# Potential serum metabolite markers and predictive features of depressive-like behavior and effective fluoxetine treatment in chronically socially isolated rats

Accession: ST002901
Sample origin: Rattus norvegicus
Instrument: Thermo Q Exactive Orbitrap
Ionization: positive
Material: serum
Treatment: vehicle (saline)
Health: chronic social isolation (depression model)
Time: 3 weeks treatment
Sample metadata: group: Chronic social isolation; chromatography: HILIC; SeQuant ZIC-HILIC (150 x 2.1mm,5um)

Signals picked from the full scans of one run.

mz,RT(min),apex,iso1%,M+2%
89.042,6.30,2.3e4,-,-
165.102,6.30,2.0e4,-,-
316.247,6.36,1.1e6,18,-
96.044,6.36,3.8e4,-,-
116.107,6.41,8.0e5,7,-
141.010,6.41,2.7e5,-,-
160.096,6.41,1.6e5,-,-
193.059,6.41,1.5e5,-,-
124.087,6.41,8.8e4,-,-
250.143,6.41,7.7e4,-,-
182.036,6.41,4.7e4,-,-
533.324,6.47,6.1e5,35,-
191.062,6.47,4.2e5,-,-
480.276,6.47,2.6e5,-,-
516.297,6.47,1.8e5,-,-
125.107,6.47,1.6e5,-,-
143.007,6.47,9.6e4,-,-
172.133,6.47,8.2e4,-,-
165.046,6.47,8.0e4,-,-
230.175,6.47,7.9e4,-,-
63.522,6.47,7.9e4,-,-
108.081,6.47,4.6e4,-,-
690.504,6.47,3.6e4,-,-
158.154,6.52,1.0e6,-,-
186.067,6.52,2.7e5,-,-
312.216,6.52,2.0e5,-,-
97.076,6.52,1.9e5,-,-
256.100,6.52,1.7e5,-,-
83.069,6.52,1.4e5,-,-
185.059,6.52,8.9e4,-,-
255.091,6.52,8.8e4,-,-
210.087,6.52,8.1e4,-,-
129.070,6.52,4.9e4,-,-
312.110,6.52,3.4e4,-,-
83.058,6.58,1.2e6,-,-
242.174,6.58,8.2e5,-,-
74.060,6.58,5.3e5,9,-
458.167,6.58,4.6e5,-,-
142.122,6.58,3.7e5,-,-
128.107,6.58,3.7e5,-,-
658.203,6.58,3.1e5,-,-
436.159,6.58,3.0e5,-,-
128.070,6.58,1.6e5,-,-
220.052,6.58,1.4e5,-,-
137.014,6.58,6.2e4,-,-
744.549,6.58,5.1e4,-,-
328.320,6.58,5.0e4,-,-
71.060,6.58,3.0e4,-,-
236.083,6.63,1.4e6,14,24
132.102,6.63,1.2e6,-,-
181.041,6.63,9.5e5,-,-
179.025,6.63,8.8e5,10,32
128.062,6.63,8.5e5,8,11
84.081,6.63,8.1e5,-,-
116.062,6.63,7.8e5,11,-
117.070,6.63,7.1e5,-,-
60.019,6.63,5.2e5,-,-
200.164,6.63,4.9e5,-,-
152.026,6.63,4.8e5,-,-
170.072,6.63,4.7e5,17,-
64.016,6.63,4.7e5,-,-
242.062,6.63,4.0e5,-,-
182.096,6.63,3.8e5,15,-
204.057,6.63,3.7e5,-,-
242.065,6.63,3.5e5,-,-
162.023,6.63,3.5e5,-,-
246.067,6.63,3.1e5,-,-
183.038,6.63,3.0e5,-,-
149.015,6.63,2.7e5,-,-
83.056,6.63,2.6e5,-,-
169.064,6.63,2.5e5,-,-
83.068,6.63,2.2e5,-,-
60.518,6.63,1.9e5,-,-
194.073,6.63,1.7e5,-,-
167.026,6.63,1.6e5,-,-
181.988,6.63,1.6e5,-,-
156.081,6.63,1.5e5,-,-
154.023,6.63,1.4e5,-,-
460.164,6.63,1.3e5,-,-
206.054,6.63,1.1e5,-,-
489.796,6.63,1.1e5,-,-
381.028,6.63,1.1e5,-,-
164.020,6.63,1.0e5,-,-
140.026,6.63,1.0e5,-,-
248.064,6.63,9.6e4,-,-
167.062,6.63,9.6e4,-,-
213.982,6.63,9.2e4,-,-
169.097,6.63,9.0e4,-,-
172.096,6.63,8.1e4,-,-
172.956,6.63,7.4e4,-,-
383.026,6.63,6.6e4,-,-
489.815,6.63,5.6e4,-,-
264.077,6.63,5.5e4,-,-
144.057,6.63,5.3e4,-,-
83.044,6.63,5.0e4,-,-
127.054,6.63,4.8e4,-,-
257.113,6.63,4.6e4,-,-
183.988,6.63,4.5e4,-,-
178.041,6.63,4.2e4,-,-
213.067,6.63,4.2e4,-,-
251.184,6.63,3.5e4,-,-
157.005,6.63,2.9e4,-,-
144.982,6.68,1.4e6,-,-
463.165,6.68,1.2e6,26,36
240.068,6.68,1.0e6,-,-
241.076,6.68,7.7e5,-,-
166.053,6.68,6.6e5,-,-
224.095,6.68,5.8e5,-,-
213.123,6.68,3.7e5,-,-
188.128,6.68,2.8e5,-,-
423.134,6.68,2.7e5,-,-
141.102,6.68,1.7e5,-,-
131.085,6.68,1.4e5,-,-
321.126,6.68,1.3e5,-,-
371.000,6.68,1.1e5,-,-
151.012,6.68,1.0e5,-,-
340.002,6.68,7.4e4,-,-
542.140,6.68,7.0e4,-,-
123.091,6.68,5.3e4,-,-
356.351,6.68,5.3e4,-,-
180.989,6.68,5.0e4,-,-
190.041,6.68,4.9e4,-,-
131.073,6.68,4.1e4,-,-
175.031,6.68,3.5e4,-,-
215.979,6.68,3.3e4,-,-
60.268,6.68,3.3e4,-,-
169.022,6.68,2.7e4,-,-
74.060,6.74,1.4e6,3,-
457.183,6.74,1.3e6,20,33
218.113,6.74,7.6e5,-,-
286.200,6.74,7.1e5,-,-
184.063,6.74,6.6e5,-,-
216.159,6.74,5.8e5,-,-
159.076,6.74,4.8e5,-,-
201.087,6.74,4.5e5,-,-
158.117,6.74,2.3e5,-,-
88.112,6.74,1.4e5,-,-
83.080,6.74,8.3e4,-,-
113.071,6.74,7.1e4,-,-
242.102,6.74,5.1e4,-,-
109.022,6.74,4.9e4,-,-
181.133,6.74,4.3e4,-,-
274.200,6.79,3.3e5,-,-
127.039,6.79,8.3e4,-,-
83.047,6.79,8.2e4,-,-
827.588,6.79,7.3e4,-,-
83.041,6.79,5.0e4,-,-
83.038,6.79,4.8e4,-,-
147.983,6.79,3.9e4,-,-
132.531,6.79,3.1e4,-,-
776.557,6.85,7.4e5,-,-
806.603,6.85,1.7e5,72,-
110.521,6.85,6.8e4,-,-
322.091,6.85,6.2e4,-,-
84.081,6.90,1.2e6,7,-
748.525,6.90,1.0e6,46,-
780.588,6.90,7.3e5,51,-
778.572,6.90,3.8e5,54,-
808.619,6.90,1.9e5,-,-
85.067,6.90,1.6e5,-,-
83.081,6.90,1.2e5,-,-
390.335,6.90,1.0e5,-,-
371.370,6.90,6.2e4,-,-
106.052,6.90,5.4e4,-,-
122.060,6.90,3.6e4,-,-
533.324,6.96,1.5e6,29,-
766.535,6.96,4.5e5,39,-
298.114,6.96,3.9e5,-,-
242.070,6.96,3.4e5,-,-
272.185,6.96,1.7e5,-,-
286.152,6.96,1.6e5,-,-
262.128,6.96,1.3e5,-,-
792.551,6.96,1.3e5,-,-
289.154,6.96,7.7e4,-,-
111.044,6.96,5.1e4,-,-
613.517,6.96,4.4e4,-,-
67.029,6.96,4.1e4,-,-
258.097,6.96,4.1e4,-,-
83.035,6.96,3.5e4,-,-
83.085,6.96,3.1e4,-,-
303.231,6.96,3.0e4,-,-
627.533,7.02,1.0e6,45,13
740.521,7.02,7.6e5,44,-
218.036,7.02,7.0e4,-,-
876.557,7.07,1.4e6,52,23
207.057,7.07,1.2e6,13,36
599.502,7.07,5.6e5,41,-
742.536,7.07,5.3e5,44,-
754.569,7.07,4.9e5,44,17
179.062,7.07,4.7e5,-,-
887.561,7.07,4.4e5,63,16
726.539,7.07,4.1e5,-,-
225.067,7.07,3.1e5,-,-
859.530,7.07,2.5e5,44,28
83.052,7.07,2.4e5,-,-
782.600,7.07,2.1e5,57,-
890.572,7.07,1.4e5,47,-
181.059,7.07,1.3e5,-,-
303.070,7.07,1.1e5,-,-
810.634,7.07,9.9e4,-,-
728.556,7.07,9.9e4,-,-
369.351,7.07,5.3e4,-,-
623.501,7.07,4.0e4,-,-
61.041,7.07,3.6e4,-,-
103.069,7.07,3.4e4,-,-
133.062,7.07,3.3e4,-,-
744.552,7.13,1.6e6,53,17
74.096,7.13,1.4e6,-,-
84.081,7.13,1.4e6,-,-
716.521,7.13,1.3e6,43,20
444.368,7.13,6.1e5,-,-
442.352,7.13,5.5e5,-,-
258.169,7.13,3.6e5,-,-
248.123,7.13,3.0e5,-,-
764.520,7.13,3.0e5,54,-
414.320,7.13,2.6e5,-,-
231.097,7.13,2.4e5,-,-
625.517,7.13,1.9e5,57,-
796.583,7.13,1.8e5,38,-
601.518,7.13,1.7e5,33,-
758.603,7.13,1.1e5,-,-
794.566,7.13,9.2e4,63,-
108.057,7.13,5.7e4,-,-
74.060,7.18,1.2e6,-,-
294.169,7.18,9.9e5,-,-
852.557,7.18,8.3e5,51,16
885.546,7.18,6.1e5,55,-
880.588,7.18,5.2e5,50,12
160.133,7.18,4.8e5,-,-
416.336,7.18,4.3e5,-,-
275.175,7.18,4.2e5,17,-
575.502,7.18,4.0e5,41,12
330.227,7.18,3.9e5,-,-
247.167,7.18,2.7e5,-,-
603.534,7.18,2.7e5,42,-
134.081,7.18,2.3e5,-,-
835.531,7.18,2.0e5,57,27
85.028,7.18,1.4e5,-,-
863.562,7.18,1.2e5,-,-
192.159,7.18,1.2e5,-,-
87.091,7.18,1.0e5,-,-
782.529,7.18,4.7e4,-,-
61.041,7.18,4.1e4,-,-
123.080,7.18,3.7e4,-,-
82.065,7.18,3.5e4,-,-
267.115,7.24,1.5e6,14,-
384.273,7.24,2.7e5,-,-
386.289,7.24,2.4e5,-,-
857.515,7.24,2.3e5,53,-
168.138,7.24,1.3e5,-,-
772.581,7.24,1.3e5,-,-
312.110,7.29,1.1e6,11,-
266.138,7.29,9.0e5,-,-
99.080,7.29,6.0e5,-,-
202.143,7.29,2.6e5,-,-
388.305,7.29,2.4e5,-,-
83.069,7.29,1.9e5,-,-
154.061,7.29,1.8e5,-,-
883.530,7.29,1.2e5,55,-
568.201,7.29,6.5e4,-,-
167.118,7.29,4.5e4,-,-
174.123,7.35,1.3e6,-,-
340.102,7.35,1.3e6,18,-
244.154,7.35,1.1e6,13,-
118.086,7.35,9.6e5,7,-
110.020,7.35,9.3e5,-,-
770.567,7.35,2.9e5,48,-
358.258,7.35,2.1e5,-,-
128.107,7.35,2.0e5,-,-
318.124,7.35,1.7e5,-,-
328.211,7.35,1.5e5,-,-
299.138,7.35,8.8e4,-,-
164.070,7.35,8.6e4,-,-
518.316,7.35,7.2e4,-,-
170.081,7.35,5.2e4,-,-
199.001,7.35,3.4e4,-,-
84.081,7.40,1.6e6,6,-
316.211,7.40,8.9e5,-,-
166.053,7.40,8.6e5,-,-
224.095,7.40,7.8e5,-,-
267.145,7.40,7.0e5,-,-
364.138,7.40,4.9e5,21,-
186.148,7.40,4.7e5,-,-
174.112,7.40,3.4e5,-,-
360.273,7.40,2.9e5,-,-
181.988,7.40,2.0e5,-,-
413.140,7.40,1.8e5,-,-
109.521,7.40,1.5e5,-,-
83.070,7.40,1.4e5,-,-
130.122,7.40,1.0e5,-,-
70.065,7.40,8.4e4,-,-
213.982,7.40,7.3e4,-,-
202.089,7.40,7.0e4,-,-
206.084,7.40,6.5e4,-,-
123.091,7.40,5.4e4,-,-
84.057,7.46,1.5e6,6,-
182.985,7.46,1.2e6,6,9
233.152,7.46,7.0e5,-,-
118.122,7.46,6.5e5,-,-
85.028,7.46,5.9e5,-,-
173.081,7.46,5.2e5,-,-
144.102,7.46,4.8e5,-,-
195.122,7.46,2.3e5,-,-
122.096,7.46,1.9e5,-,-
139.988,7.46,1.8e5,-,-
284.330,7.46,1.7e5,33,-
256.109,7.46,1.5e5,-,-
180.022,7.46,1.4e5,-,-
125.071,7.46,1.2e5,-,-
124.075,7.46,1.2e5,-,-
300.180,7.46,1.1e5,-,-
833.512,7.46,1.1e5,-,-
129.102,7.46,1.0e5,-,-
180.989,7.46,1.0e5,-,-
170.117,7.46,9.7e4,-,-
141.983,7.46,8.7e4,-,-
224.128,7.46,8.6e4,-,-
540.329,7.46,8.3e4,64,-
226.012,7.46,7.7e4,-,-
141.958,7.46,7.6e4,-,-
137.998,7.46,6.8e4,-,-
125.107,7.46,6.8e4,-,-
79.042,7.46,5.9e4,-,-
186.981,7.46,5.7e4,-,-
131.162,7.46,5.6e4,-,-
82.042,7.46,5.2e4,-,-
212.149,7.46,4.7e4,-,-
135.091,7.46,4.7e4,-,-
169.977,7.46,4.3e4,-,-
239.096,7.46,4.0e4,-,-
326.377,7.46,3.6e4,-,-
356.242,7.51,1.3e6,-,-
232.145,7.51,9.1e5,-,-
812.542,7.51,7.8e5,62,24
83.066,7.51,3.2e5,-,-
99.092,7.51,2.6e5,-,-
414.978,7.51,2.4e5,-,-
83.068,7.51,2.4e5,-,-
134.117,7.51,2.1e5,-,-
194.117,7.51,2.1e5,-,-
335.021,7.51,1.9e5,-,-
174.149,7.51,1.8e5,-,-
287.236,7.51,1.7e5,-,-
126.022,7.51,1.7e5,-,-
181.014,7.51,1.4e5,-,-
131.533,7.51,1.4e5,-,-
196.016,7.51,1.3e5,-,-
162.112,7.51,1.2e5,-,-
153.102,7.51,1.1e5,-,-
154.086,7.51,8.4e4,-,-
83.044,7.51,6.6e4,-,-
82.053,7.51,6.0e4,-,-
130.061,7.51,5.8e4,-,-
384.346,7.51,5.2e4,-,-
171.138,7.51,5.0e4,-,-
157.006,7.51,4.6e4,-,-
85.040,7.51,4.3e4,-,-
258.134,7.51,4.3e4,-,-
153.011,7.51,2.5e4,-,-
476.276,7.57,1.4e6,25,2
459.250,7.57,1.1e6,30,4
102.091,7.57,1.0e6,5,-
229.118,7.57,5.4e5,-,-
332.243,7.57,4.2e5,-,-
114.091,7.57,2.8e5,-,-
354.227,7.57,1.3e5,-,-
100.072,7.57,7.8e4,-,-
110.060,7.57,3.9e4,-,-
88.076,7.62,3.3e5,-,-
146.060,7.62,3.1e5,-,-
441.239,7.62,2.8e5,32,-
190.143,7.62,2.7e5,-,-
127.086,7.62,2.4e5,-,-
220.100,7.62,2.2e5,-,-
302.195,7.62,1.8e5,-,-
183.113,7.62,1.4e5,-,-
162.058,7.62,1.3e5,-,-
184.133,7.62,1.3e5,-,-
481.232,7.62,9.0e4,-,-
152.070,7.62,8.8e4,-,-
210.112,7.62,6.6e4,-,-
788.542,7.62,6.5e4,-,-
226.107,7.62,6.0e4,-,-
173.021,7.62,4.7e4,-,-
123.080,7.62,3.1e4,-,-
186.112,7.62,3.0e4,-,-
269.095,7.68,1.4e6,-,-
123.055,7.68,7.7e5,6,-
101.079,7.68,6.2e5,-,-
88.039,7.68,6.1e5,-,-
130.159,7.68,5.4e5,-,-
435.250,7.68,5.3e5,21,-
452.276,7.68,5.1e5,26,-
311.159,7.68,4.1e5,-,-
158.154,7.68,4.1e5,-,-
417.239,7.68,3.6e5,21,-
128.070,7.68,3.5e5,-,-
123.085,7.68,2.9e5,11,-
264.126,7.68,2.7e5,-,-
156.065,7.68,2.7e5,-,-
